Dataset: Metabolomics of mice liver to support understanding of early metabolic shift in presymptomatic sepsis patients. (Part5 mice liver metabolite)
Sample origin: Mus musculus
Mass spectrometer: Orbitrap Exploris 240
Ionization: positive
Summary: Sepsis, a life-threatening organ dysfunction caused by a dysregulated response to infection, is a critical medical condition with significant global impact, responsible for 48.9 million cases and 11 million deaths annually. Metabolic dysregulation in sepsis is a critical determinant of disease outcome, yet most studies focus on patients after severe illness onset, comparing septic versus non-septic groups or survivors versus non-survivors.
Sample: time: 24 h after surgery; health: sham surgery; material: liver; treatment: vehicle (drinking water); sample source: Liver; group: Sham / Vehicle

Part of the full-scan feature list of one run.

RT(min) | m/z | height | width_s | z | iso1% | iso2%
9.54 | 269.209 | 3.2e5 | 3 | - | - | -
9.54 | 572.437 | 2.6e5 | 4 | - | - | -
9.54 | 264.253 | 2.4e5 | 3 | - | - | -
9.54 | 361.222 | 1.9e5 | 5 | - | - | -
9.54 | 203.081 | 1.4e5 | 50 | - | - | -
9.54 | 434.276 | 1.1e5 | 7 | - | - | -
9.55 | 528.411 | 2.7e5 | 4 | - | - | -
9.55 | 282.279 | 1.7e5 | 7 | - | - | -
9.55 | 298.310 | 9.9e4 | 5 | - | - | -
9.55 | 85.101 | 8.5e4 | 4 | - | - | -
9.56 | 484.384 | 3.7e5 | 4 | - | - | -
9.56 | 219.174 | 8.1e4 | 9 | - | - | -
9.57 | 680.425 | 8.1e5 | 4 | 1 | 39 | -
9.57 | 600.468 | 5.9e5 | 4 | 1 | 43 | -
9.57 | 308.280 | 5.2e5 | 4 | - | - | -
9.57 | 396.332 | 4.9e5 | 4 | 1 | 19 | -
9.57 | 335.279 | 4.2e5 | 5 | - | - | -
9.57 | 440.358 | 4.2e5 | 4 | - | - | -
9.57 | 433.275 | 4.2e5 | 9 | 2 | 60 | -
9.57 | 494.324 | 1.8e5 | 3 | - | - | -
9.57 | 215.093 | 9.4e4 | 16 | - | - | -
9.57 | 277.180 | 8.9e4 | 9 | - | - | -
9.58 | 284.331 | 5.5e5 | 6 | 1 | 28 | -
9.58 | 352.306 | 4.0e5 | 5 | - | - | -
9.58 | 199.180 | 2.1e5 | 29 | - | - | -
9.58 | 408.254 | 1.7e5 | 8 | - | - | -
9.58 | 297.242 | 1.7e5 | 18 | - | - | -
9.58 | 115.075 | 1.1e5 | 11 | - | - | -
9.58 | 275.258 | 8.4e4 | 5 | - | - | -
9.59 | 936.567 | 5.0e5 | 9 | 1 | 53 | -
9.59 | 644.495 | 2.8e5 | 4 | - | - | -
9.59 | 746.509 | 1.2e5 | 4 | - | - | -
9.59 | 491.309 | 9.9e4 | 9 | - | - | -
9.60 | 455.288 | 9.9e5 | 9 | 2 | 61 | -
9.60 | 330.337 | 5.7e5 | 4 | - | - | -
9.60 | 724.451 | 4.4e5 | 4 | 1 | 39 | -
9.60 | 271.227 | 1.8e5 | 23 | - | - | -
9.60 | 293.209 | 9.6e4 | 3 | - | - | -
9.62 | 892.543 | 6.8e5 | 9 | 1 | 59 | -
9.62 | 341.172 | 3.0e5 | 4 | - | - | -
9.62 | 320.243 | 1.8e5 | 5 | - | - | -
9.62 | 298.274 | 1.7e5 | 6 | - | - | -
9.62 | 370.331 | 9.7e4 | 3 | - | - | -
9.62 | 150.027 | 9.3e4 | 24 | - | - | -
9.63 | 593.442 | 2.6e5 | 19 | 2 | 64 | -
9.63 | 768.477 | 1.9e5 | 3 | - | - | -
9.63 | 579.427 | 1.6e5 | 9 | - | - | -
9.63 | 392.288 | 9.8e4 | 14 | - | - | -
9.64 | 241.216 | 1.8e5 | 10 | - | - | -
9.64 | 537.536 | 9.0e4 | 9 | - | - | -
9.65 | 298.347 | 1.4e5 | 3 | - | - | -
9.65 | 183.174 | 8.1e4 | 7 | - | - | -
9.66 | 405.285 | 8.7e5 | 5 | 1 | 23 | -
9.66 | 375.290 | 4.0e5 | 4 | 2 | 42 | -
9.66 | 387.274 | 2.2e5 | 6 | - | - | -
9.66 | 452.280 | 1.9e5 | 10 | - | - | -
9.66 | 189.978 | 1.1e5 | 5 | - | - | -
9.66 | 209.190 | 1.1e5 | 8 | - | - | -
9.66 | 86.060 | 9.3e4 | 7 | - | - | -
9.66 | 97.065 | 9.2e4 | 5 | - | - | -
9.66 | 440.869 | 9.2e4 | 5 | - | - | -
9.67 | 185.117 | 9.6e5 | 5 | - | - | -
9.67 | 231.159 | 8.2e5 | 5 | - | - | -
9.67 | 199.133 | 1.8e5 | 5 | - | - | -
9.67 | 557.414 | 1.8e5 | 12 | - | - | -
9.68 | 397.304 | 2.9e5 | 3 | - | - | -
9.68 | 325.178 | 2.5e5 | 7 | - | - | -
9.68 | 139.112 | 2.1e5 | 5 | - | - | -
9.68 | 227.164 | 2.0e5 | 8 | - | - | -
9.68 | 121.101 | 1.2e5 | 5 | - | - | -
9.69 | 225.148 | 1.1e5 | 7 | - | - | -
9.69 | 420.319 | 9.2e4 | 12 | - | - | -
9.70 | 672.411 | 1.0e6 | 9 | 1 | 45 | 10
9.70 | 540.332 | 3.3e5 | 10 | - | - | -
9.70 | 441.330 | 1.6e5 | 3 | - | - | -
9.70 | 151.112 | 9.1e4 | 5 | - | - | -
9.71 | 628.385 | 8.1e5 | 9 | 1 | 39 | -
9.71 | 115.039 | 1.5e5 | 22 | - | - | -
9.71 | 258.215 | 8.6e4 | 64 | - | - | -
9.72 | 584.358 | 5.3e5 | 10 | 1 | 46 | -
9.72 | 177.112 | 1.8e5 | 5 | - | - | -
9.72 | 70.073 | 1.3e5 | 11 | - | - | -
9.72 | 235.169 | 1.0e5 | 34 | - | - | -
9.72 | 223.169 | 8.0e4 | 10 | - | - | -
9.74 | 318.264 | 5.9e5 | 7 | 1 | 19 | -
9.74 | 372.347 | 4.1e5 | 4 | - | - | -
9.74 | 496.306 | 2.4e5 | 10 | - | - | -
9.74 | 394.330 | 2.3e5 | 3 | - | - | -
9.74 | 541.336 | 1.4e5 | 9 | - | - | -
9.74 | 332.280 | 1.2e5 | 6 | - | - | -
9.74 | 244.191 | 9.1e4 | 10 | - | - | -
9.75 | 444.362 | 4.3e5 | 4 | 1 | 36 | -
9.76 | 449.318 | 1.7e5 | 3 | - | - | -
9.76 | 354.270 | 8.6e4 | 113 | - | - | -
9.76 | 267.231 | 8.1e4 | 11 | - | - | -
9.76 | 535.903 | 7.9e4 | 9 | - | - | -
9.78 | 343.296 | 2.4e5 | 5 | - | - | -
9.78 | 327.078 | 8.2e4 | 9 | - | - | -
9.78 | 438.379 | 7.7e4 | 13 | - | - | -
9.79 | 267.194 | 2.0e5 | 5 | - | - | -
9.79 | 219.174 | 9.8e4 | 144 | - | - | -
9.80 | 406.120 | 2.3e5 | 4 | - | - | -
9.80 | 209.190 | 1.4e5 | 7 | - | - | -
9.80 | 290.926 | 8.1e4 | 14 | - | - | -
9.81 | 227.201 | 2.5e5 | 6 | - | - | -
9.81 | 244.227 | 1.1e5 | 8 | - | - | -
9.81 | 237.185 | 7.9e4 | 7 | - | - | -
9.82 | 535.400 | 1.3e5 | 9 | - | - | -
9.85 | 383.141 | 1.6e5 | 3 | - | - | -
9.85 | 339.214 | 1.4e5 | 3 | - | - | -
9.85 | 299.222 | 1.2e5 | 3 | - | - | -
9.85 | 240.232 | 1.0e5 | 5 | - | - | -
9.85 | 193.143 | 9.1e4 | 11 | - | - | -
9.86 | 571.429 | 2.3e5 | 17 | - | - | -
9.86 | 214.217 | 2.1e5 | 4 | - | - | -
9.86 | 520.333 | 8.7e4 | 11 | - | - | -
9.87 | 99.080 | 7.7e4 | 8 | - | - | -
9.87 | 70.065 | 7.6e4 | 13 | - | - | -
9.88 | 301.238 | 1.3e5 | 3 | - | - | -
9.88 | 189.112 | 1.3e5 | 7 | - | - | -
9.89 | 513.388 | 1.1e5 | 9 | - | - | -
9.89 | 277.180 | 9.1e4 | 30 | - | - | -
9.89 | 521.773 | 8.1e4 | 7 | - | - | -
9.89 | 512.416 | 7.7e4 | 6 | - | - | -
9.90 | 343.332 | 7.3e5 | 4 | 1 | 19 | -
9.90 | 289.237 | 1.7e5 | 5 | - | - | -
9.90 | 311.220 | 1.5e5 | 5 | - | - | -
9.90 | 571.931 | 1.4e5 | 22 | - | - | -
9.90 | 175.090 | 9.6e4 | 82 | - | - | -
9.90 | 355.246 | 8.7e4 | 3 | - | - | -
9.90 | 123.055 | 8.1e4 | 11 | - | - | -
9.92 | 276.290 | 1.4e5 | 3 | - | - | -
9.92 | 535.335 | 8.7e4 | 26 | - | - | -
9.95 | 285.242 | 3.0e5 | 9 | - | - | -
9.95 | 412.379 | 1.6e5 | 4 | - | - | -
9.95 | 356.352 | 1.5e5 | 3 | - | - | -
9.95 | 127.112 | 1.3e5 | 8 | - | - | -
9.95 | 269.211 | 7.9e4 | 15 | - | - | -
9.95 | 144.066 | 7.9e4 | 12 | - | - | -
9.96 | 294.920 | 4.3e5 | 3 | - | - | -
9.96 | 507.794 | 2.5e5 | 4 | - | - | -
9.96 | 521.773 | 2.1e5 | 3 | - | - | -
9.96 | 329.211 | 1.8e5 | 4 | - | - | -
9.96 | 243.195 | 1.7e5 | 9 | - | - | -
9.96 | 570.421 | 1.6e5 | 3 | - | - | -
9.96 | 614.448 | 1.4e5 | 3 | - | - | -
9.96 | 237.221 | 1.0e5 | 17 | - | - | -
9.96 | 615.455 | 9.3e4 | 17 | - | - | -
9.96 | 481.818 | 8.7e4 | 7 | - | - | -
9.96 | 450.306 | 8.4e4 | 3 | - | - | -
9.97 | 590.322 | 2.1e5 | 4 | - | - | -
9.97 | 543.842 | 8.7e4 | 27 | - | - | -
9.97 | 114.066 | 8.0e4 | 11 | - | - | -
9.98 | 371.101 | 3.5e5 | 4 | 1 | 30 | -
9.98 | 445.120 | 3.4e5 | 3 | 1 | 38 | -
9.98 | 297.082 | 3.2e5 | 3 | - | - | -
9.98 | 480.157 | 3.1e5 | 3 | 1 | 49 | -
9.98 | 526.395 | 1.8e5 | 4 | - | - | -
9.98 | 223.064 | 1.8e5 | 4 | - | - | -
9.99 | 167.055 | 1.8e5 | 3 | - | - | -
9.99 | 482.369 | 1.2e5 | 3 | - | - | -
9.99 | 183.174 | 8.4e4 | 6 | - | - | -
9.99 | 281.912 | 8.4e4 | 9 | - | - | -
9.99 | 84.044 | 8.0e4 | 16 | - | - | -
10.00 | 111.080 | 8.0e4 | 16 | - | - | -
10.01 | 359.243 | 1.1e5 | 29 | - | - | -
10.01 | 282.884 | 9.9e4 | 113 | - | - | -
10.02 | 566.322 | 2.5e5 | 5 | - | - | -
10.02 | 358.241 | 1.5e5 | 7 | - | - | -
10.02 | 400.342 | 1.4e5 | 3 | - | - | -
10.02 | 179.107 | 1.0e5 | 88 | - | - | -
10.02 | 72.044 | 8.5e4 | 64 | - | - | -
10.02 | 619.528 | 8.3e4 | 7 | - | - | -
10.02 | 482.405 | 8.0e4 | 25 | - | - | -
10.03 | 542.322 | 7.7e5 | 4 | 1 | 27 | -
10.03 | 367.251 | 1.9e5 | 3 | - | - | -
10.03 | 549.918 | 1.4e5 | 16 | - | - | -
10.03 | 491.374 | 8.9e4 | 9 | - | - | -
10.04 | 353.230 | 3.7e5 | 9 | - | - | -
10.04 | 332.860 | 8.8e4 | 27 | - | - | -
10.04 | 631.393 | 8.5e4 | 11 | - | - | -
10.06 | 294.240 | 3.4e5 | 5 | - | - | -
10.06 | 309.240 | 1.2e5 | 18 | - | - | -
10.06 | 502.293 | 1.1e5 | 3 | - | - | -
10.06 | 213.185 | 8.7e4 | 10 | - | - | -
10.06 | 512.416 | 8.1e4 | 10 | - | - | -
10.07 | 549.416 | 2.0e5 | 18 | - | - | -
10.07 | 348.275 | 9.7e4 | 9 | - | - | -
10.07 | 380.337 | 7.8e4 | 28 | - | - | -
10.08 | 415.211 | 7.9e4 | 5 | - | - | -
10.09 | 716.436 | 7.7e4 | 9 | - | - | -
10.10 | 512.795 | 9.3e4 | 9 | - | - | -
10.10 | 319.284 | 8.1e4 | 12 | - | - | -
10.11 | 477.301 | 9.5e4 | 59 | - | - | -
10.12 | 84.044 | 7.7e4 | 6 | - | - | -
10.13 | 360.362 | 1.6e5 | 7 | - | - | -
10.15 | 228.232 | 1.0e6 | 5 | 1 | 15 | -
10.15 | 250.214 | 1.5e5 | 4 | - | - | -
10.18 | 470.812 | 4.4e5 | 5 | - | - | -
10.18 | 294.920 | 3.5e5 | 3 | - | - | -
10.18 | 438.379 | 7.8e4 | 12 | - | - | -
10.18 | 230.183 | 7.6e4 | 6 | - | - | -
10.19 | 206.089 | 9.1e4 | 71 | - | - | -
10.20 | 299.258 | 6.8e5 | 11 | 1 | 22 | -
10.20 | 281.247 | 1.5e5 | 120 | - | - | -
10.20 | 321.240 | 1.3e5 | 11 | - | - | -
10.21 | 313.274 | 4.9e5 | 11 | 1 | 21 | -
10.21 | 327.078 | 9.7e4 | 22 | - | - | -
10.21 | 481.817 | 9.7e4 | 8 | - | - | -
10.21 | 350.947 | 9.2e4 | 59 | - | - | -
10.21 | 467.875 | 8.9e4 | 31 | - | - | -
10.21 | 479.371 | 8.7e4 | 8 | - | - | -
10.22 | 387.322 | 9.5e4 | 3 | - | - | -
10.23 | 303.289 | 1.5e5 | 6 | - | - | -
10.23 | 542.426 | 1.2e5 | 3 | - | - | -
10.24 | 320.316 | 1.5e5 | 4 | - | - | -
10.24 | 526.432 | 7.9e4 | 20 | - | - | -
10.25 | 261.242 | 5.9e5 | 4 | - | - | -
10.25 | 527.403 | 1.5e5 | 21 | - | - | -
10.25 | 498.400 | 1.1e5 | 3 | - | - | -
10.25 | 283.225 | 9.0e4 | 3 | - | - | -
10.25 | 99.080 | 8.8e4 | 42 | - | - | -
10.26 | 649.304 | 9.6e4 | 51 | - | - | -
10.27 | 470.812 | 9.1e5 | 3 | - | - | -
10.27 | 363.172 | 8.2e5 | 4 | 1 | 21 | -
10.27 | 294.920 | 7.9e5 | 3 | - | - | -
10.27 | 483.816 | 7.5e5 | 11 | - | - | -
10.27 | 385.154 | 3.3e5 | 5 | - | - | -
10.27 | 568.340 | 3.1e5 | 5 | 1 | 30 | -
10.27 | 521.773 | 3.1e5 | 3 | - | - | -
10.27 | 507.793 | 3.1e5 | 4 | - | - | -
10.27 | 394.214 | 1.9e5 | 3 | - | - | -
10.27 | 311.295 | 1.7e5 | 8 | - | - | -
10.27 | 326.269 | 1.5e5 | 8 | - | - | -
10.27 | 149.961 | 1.3e5 | 42 | - | - | -
10.27 | 454.374 | 9.6e4 | 3 | - | - | -
10.27 | 760.464 | 9.3e4 | 18 | - | - | -
10.27 | 401.128 | 8.5e4 | 3 | - | - | -
10.27 | 183.174 | 8.5e4 | 9 | - | - | -
10.27 | 281.912 | 8.3e4 | 25 | - | - | -
10.29 | 283.263 | 3.9e5 | 155 | 1 | 21 | -
10.29 | 305.269 | 1.5e5 | 5 | - | - | -
10.29 | 527.905 | 9.9e4 | 20 | - | - | -
10.29 | 322.295 | 9.7e4 | 3 | - | - | -
10.29 | 187.133 | 8.4e4 | 19 | - | - | -
10.29 | 84.044 | 8.0e4 | 55 | - | - | -
10.29 | 131.070 | 7.9e4 | 22 | - | - | -
10.30 | 135.080 | 9.2e4 | 6 | - | - | -
10.30 | 318.264 | 8.4e4 | 9 | - | - | -
10.30 | 521.829 | 7.9e4 | 22 | - | - | -
10.31 | 325.235 | 1.8e5 | 6 | - | - | -
10.31 | 352.246 | 1.0e5 | 3 | - | - | -
10.31 | 281.209 | 8.1e4 | 4 | - | - | -
10.31 | 154.123 | 8.1e4 | 3 | - | - | -
10.31 | 587.868 | 7.6e4 | 5 | - | - | -
10.32 | 399.272 | 1.0e5 | 7 | - | - | -
10.32 | 137.096 | 9.3e4 | 20 | - | - | -
10.34 | 503.822 | 8.9e5 | 5 | - | - | -
10.34 | 294.920 | 5.9e5 | 5 | - | - | -
10.34 | 470.812 | 4.3e5 | 5 | - | - | -
10.34 | 544.340 | 2.7e5 | 5 | 1 | 33 | -
10.34 | 181.987 | 1.1e5 | 11 | - | - | -
10.34 | 502.374 | 7.7e4 | 6 | - | - | -
10.35 | 370.295 | 2.0e5 | 10 | - | - | -
10.35 | 631.393 | 8.8e4 | 11 | - | - | -
10.36 | 414.322 | 1.2e5 | 7 | - | - | -
10.37 | 471.796 | 5.6e5 | 6 | - | - | -
10.37 | 579.361 | 7.6e4 | 5 | - | - | -
10.38 | 434.852 | 8.1e4 | 23 | - | - | -
10.39 | 520.340 | 5.2e5 | 5 | - | - | -
10.39 | 127.112 | 1.1e5 | 57 | - | - | -
10.39 | 458.348 | 9.4e4 | 8 | - | - | -
10.41 | 570.356 | 1.1e5 | 4 | - | - | -
10.41 | 463.342 | 1.1e5 | 9 | - | - | -
10.41 | 321.240 | 8.4e4 | 3 | - | - | -
10.41 | 97.101 | 7.6e4 | 21 | - | - | -
10.42 | 299.258 | 3.7e5 | 5 | - | - | -
10.43 | 86.060 | 8.5e4 | 16 | - | - | -
10.44 | 471.236 | 3.9e5 | 5 | 1 | 23 | -
10.44 | 444.299 | 3.1e5 | 5 | - | - | -
10.44 | 487.210 | 2.1e5 | 4 | - | - | -
10.44 | 347.316 | 1.5e5 | 4 | - | - | -
10.45 | 364.342 | 4.1e5 | 5 | - | - | -
10.45 | 449.255 | 2.5e5 | 5 | - | - | -
10.45 | 441.330 | 1.4e5 | 7 | - | - | -
10.45 | 139.112 | 9.5e4 | 28 | - | - | -
10.46 | 371.101 | 4.2e5 | 5 | 1 | 32 | -
10.46 | 403.127 | 8.5e4 | 3 | - | - | -
10.46 | 125.032 | 7.7e4 | 11 | - | - | -
10.47 | 134.959 | 9.8e4 | 43 | - | - | -
10.48 | 776.574 | 1.1e5 | 17 | - | - | -
10.48 | 535.335 | 9.0e4 | 45 | - | - | -
10.48 | 427.378 | 8.1e4 | 15 | - | - | -
10.48 | 548.452 | 7.7e4 | 11 | - | - | -
10.49 | 337.272 | 7.6e4 | 15 | - | - | -
10.50 | 228.232 | 3.9e5 | 7 | - | - | -
10.50 | 733.551 | 7.8e4 | 3 | - | - | -
10.52 | 89.071 | 8.1e4 | 49 | - | - | -
10.53 | 314.269 | 1.8e5 | 5 | - | - | -
10.54 | 223.169 | 7.8e4 | 35 | - | - | -
10.55 | 644.495 | 4.3e5 | 5 | 1 | 39 | -
10.56 | 505.390 | 1.4e5 | 17 | 2 | 86 | -
10.56 | 565.856 | 9.8e4 | 8 | - | - | -
10.56 | 213.185 | 9.3e4 | 16 | - | - | -
10.57 | 493.281 | 2.2e5 | 5 | - | - | -
10.57 | 279.232 | 1.5e5 | 9 | - | - | -
10.57 | 391.342 | 1.1e5 | 3 | - | - | -
10.57 | 513.322 | 9.6e4 | 32 | - | - | -
10.57 | 587.868 | 9.2e4 | 12 | - | - | -
10.57 | 327.078 | 7.7e4 | 8 | - | - | -
10.58 | 488.325 | 7.0e5 | 5 | 1 | 23 | -
10.58 | 408.369 | 5.6e5 | 4 | 1 | 23 | -
10.58 | 600.468 | 5.1e5 | 11 | 1 | 37 | -
10.58 | 515.263 | 2.9e5 | 4 | - | - | -
10.58 | 531.237 | 1.1e5 | 3 | - | - | -
10.58 | 269.211 | 8.5e4 | 38 | - | - | -
10.59 | 379.238 | 4.7e5 | 5 | 1 | 26 | -
10.59 | 250.086 | 3.0e5 | 5 | - | - | -
10.59 | 115.039 | 1.3e5 | 177 | - | - | -
10.59 | 384.194 | 1.3e5 | 3 | - | - | -
10.59 | 528.768 | 8.5e4 | 14 | - | - | -
10.59 | 579.362 | 8.4e4 | 11 | - | - | -
10.59 | 249.206 | 7.8e4 | 12 | - | - | -
10.60 | 362.212 | 1.9e5 | 5 | - | - | -
10.60 | 241.216 | 1.6e5 | 7 | - | - | -
10.60 | 253.180 | 9.2e4 | 41 | - | - | -
10.60 | 183.138 | 7.9e4 | 36 | - | - | -
10.61 | 546.356 | 2.4e5 | 5 | 1 | 39 | -
10.61 | 557.348 | 1.0e5 | 7 | - | - | -
10.61 | 111.080 | 8.5e4 | 43 | - | - | -
10.61 | 653.406 | 8.5e4 | 5 | - | - | -
10.61 | 457.401 | 8.0e4 | 4 | - | - | -
10.63 | 135.080 | 1.0e5 | 11 | - | - | -
10.63 | 129.055 | 9.1e4 | 51 | - | - | -
10.63 | 114.066 | 8.0e4 | 35 | - | - | -
10.64 | 172.133 | 8.9e5 | 6 | 1 | 11 | -
10.64 | 155.107 | 4.8e5 | 7 | - | - | -
10.64 | 513.419 | 1.8e5 | 11 | - | - | -
10.64 | 352.246 | 1.6e5 | 5 | - | - | -
10.64 | 211.206 | 1.0e5 | 3 | - | - | -
10.64 | 187.133 | 1.0e5 | 14 | - | - | -
10.64 | 137.096 | 9.9e4 | 34 | - | - | -
10.64 | 158.096 | 9.9e4 | 178 | - | - | -
10.64 | 142.123 | 8.8e4 | 7 | - | - | -
10.64 | 771.477 | 8.5e4 | 3 | 2 | 87 | -
10.64 | 210.110 | 7.6e4 | 9 | - | - | -
10.65 | 303.253 | 1.0e6 | 5 | 1 | 17 | -
10.65 | 285.243 | 7.7e5 | 5 | 1 | 19 | -
10.65 | 194.115 | 7.7e5 | 5 | - | - | -
10.65 | 188.128 | 2.7e5 | 6 | - | - | -
10.65 | 173.117 | 2.6e5 | 7 | - | - | -
10.65 | 341.209 | 2.0e5 | 5 | - | - | -
10.65 | 320.279 | 1.3e5 | 3 | - | - | -
10.65 | 361.307 | 1.0e5 | 3 | - | - | -
10.65 | 297.279 | 8.3e4 | 11 | - | - | -
10.65 | 564.359 | 7.8e4 | 24 | - | - | -
10.66 | 125.096 | 1.4e5 | 9 | - | - | -
10.67 | 749.463 | 1.6e5 | 6 | 2 | 75 | -
10.67 | 86.060 | 8.7e4 | 9 | - | - | -
10.68 | 397.304 | 8.6e4 | 5 | - | - | -
10.69 | 732.547 | 2.4e5 | 6 | - | - | -
10.69 | 559.289 | 1.2e5 | 4 | - | - | -
10.69 | 491.310 | 9.4e4 | 14 | - | - | -
10.69 | 521.829 | 7.9e4 | 12 | - | - | -
10.69 | 336.311 | 7.9e4 | 18 | - | - | -
10.70 | 532.351 | 6.1e5 | 5 | 1 | 29 | -
10.70 | 452.395 | 6.1e5 | 5 | 1 | 25 | -
10.70 | 727.451 | 1.9e5 | 6 | 2 | 111 | -
10.70 | 457.350 | 1.1e5 | 3 | - | - | -
10.70 | 512.795 | 8.6e4 | 36 | - | - | -
10.71 | 261.221 | 1.7e5 | 5 | - | - | -
10.72 | 471.796 | 7.3e5 | 4 | - | - | -
10.72 | 294.920 | 5.5e5 | 3 | - | - | -
10.72 | 705.437 | 3.3e5 | 5 | 2 | 82 | -
10.72 | 688.521 | 3.2e5 | 5 | 1 | 38 | -
10.72 | 401.338 | 1.7e5 | 5 | - | - | -
10.72 | 684.427 | 1.3e5 | 5 | - | - | -
10.72 | 277.180 | 8.3e4 | 12 | - | - | -
10.73 | 483.377 | 1.3e5 | 18 | - | - | -
10.75 | 135.117 | 8.1e4 | 26 | - | - | -
10.76 | 683.424 | 3.7e5 | 6 | 2 | 92 | -
10.76 | 397.272 | 9.4e4 | 14 | - | - | -
10.76 | 364.834 | 9.0e4 | 49 | - | - | -
10.76 | 129.055 | 8.7e4 | 20 | - | - | -
10.76 | 121.101 | 7.7e4 | 12 | - | - | -
10.77 | 804.490 | 9.8e4 | 20 | - | - | -
10.77 | 332.860 | 7.7e4 | 12 | - | - | -
10.78 | 661.411 | 4.3e5 | 6 | 2 | 79 | -
10.79 | 503.887 | 1.2e5 | 17 | 2 | 81 | -
10.80 | 556.442 | 6.3e5 | 5 | 1 | 32 | -
10.80 | 639.398 | 5.6e5 | 6 | 2 | 94 | -
10.80 | 193.122 | 7.9e4 | 7 | - | - | -
10.82 | 496.421 | 7.0e5 | 5 | 1 | 23 | -
10.82 | 512.416 | 5.8e5 | 7 | - | - | -
10.82 | 368.425 | 3.4e5 | 73 | - | - | -
10.82 | 576.378 | 2.9e5 | 5 | - | - | -
10.82 | 502.839 | 1.7e5 | 7 | - | - | -
10.82 | 481.818 | 1.2e5 | 37 | - | - | -
10.82 | 281.912 | 8.6e4 | 26 | - | - | -
10.83 | 109.065 | 8.9e4 | 61 | - | - | -
